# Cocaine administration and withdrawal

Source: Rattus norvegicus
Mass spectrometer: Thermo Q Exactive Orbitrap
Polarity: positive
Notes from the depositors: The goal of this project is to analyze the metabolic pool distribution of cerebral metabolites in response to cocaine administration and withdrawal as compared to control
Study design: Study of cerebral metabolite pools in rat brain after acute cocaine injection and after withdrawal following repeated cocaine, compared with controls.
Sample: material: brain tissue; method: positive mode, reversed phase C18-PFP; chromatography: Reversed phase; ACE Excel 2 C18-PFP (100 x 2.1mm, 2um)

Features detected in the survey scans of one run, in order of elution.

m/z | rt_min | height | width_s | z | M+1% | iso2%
146.2 | 0.50 | 1.0e6 | 4 | - | - | -
154.8 | 0.52 | 1.4e5 | 3 | - | - | -
121.1 | 0.54 | 1.8e5 | 4 | - | - | -
136.9 | 0.54 | 8.2e5 | 4 | - | - | -
138.2 | 0.54 | 2.7e5 | 4 | - | - | -
119.2 | 0.54 | 2.0e5 | 4 | - | - | -
149.0 | 0.54 | 1.5e5 | 4 | - | - | -
234.0 | 0.54 | 1.4e5 | 4 | - | - | -
123.0 | 0.55 | 8.8e6 | 4 | 1 | 14 | 14
150.9 | 0.55 | 4.4e6 | 4 | 1 | 17 | 16
218.8 | 0.55 | 1.5e6 | 4 | - | - | -
105.1 | 0.55 | 1.4e6 | 4 | 1 | 14 | -
103.3 | 0.55 | 7.7e5 | 4 | 1 | 14 | -
166.9 | 0.55 | 6.7e5 | 4 | - | - | -
138.9 | 0.55 | 6.3e5 | 4 | 1 | 4 | -
220.8 | 0.55 | 4.7e5 | 4 | 1 | 18 | -
219.9 | 0.55 | 4.4e5 | 4 | - | - | -
164.9 | 0.55 | 3.9e5 | 4 | - | - | -
89.3 | 0.55 | 3.7e5 | 3 | - | - | -
178.9 | 0.55 | 2.8e5 | 4 | - | - | -
232.9 | 0.55 | 1.6e5 | 3 | - | - | -
133.1 | 0.56 | 4.2e5 | 4 | 1 | 16 | 21
166.2 | 0.56 | 2.8e5 | 4 | - | - | -
234.7 | 0.56 | 2.4e5 | 3 | 1 | 17 | -
163.0 | 0.56 | 1.5e5 | 4 | - | - | -
246.8 | 0.56 | 1.2e5 | 4 | - | - | -
147.2 | 0.57 | 4.3e6 | 2 | 1 | 7 | -
185.1 | 0.60 | 2.4e5 | 3 | - | - | -
494.7 | 0.60 | 1.2e5 | 3 | - | - | -
107.0 | 0.61 | 4.5e5 | 3 | - | - | -
207.0 | 0.61 | 3.2e5 | 3 | - | - | -
274.9 | 0.61 | 2.5e5 | 3 | - | - | -
258.9 | 0.61 | 2.1e5 | 3 | - | - | -
342.9 | 0.61 | 2.0e5 | 2 | - | - | -
290.9 | 0.61 | 1.6e5 | 2 | - | - | -
358.8 | 0.61 | 1.5e5 | 2 | 1 | 15 | 24
326.8 | 0.61 | 1.4e5 | 3 | - | - | -
578.7 | 0.61 | 1.4e5 | 3 | 1 | 33 | -
426.8 | 0.61 | 1.2e5 | 3 | - | - | -
510.7 | 0.61 | 1.2e5 | 2 | - | - | -
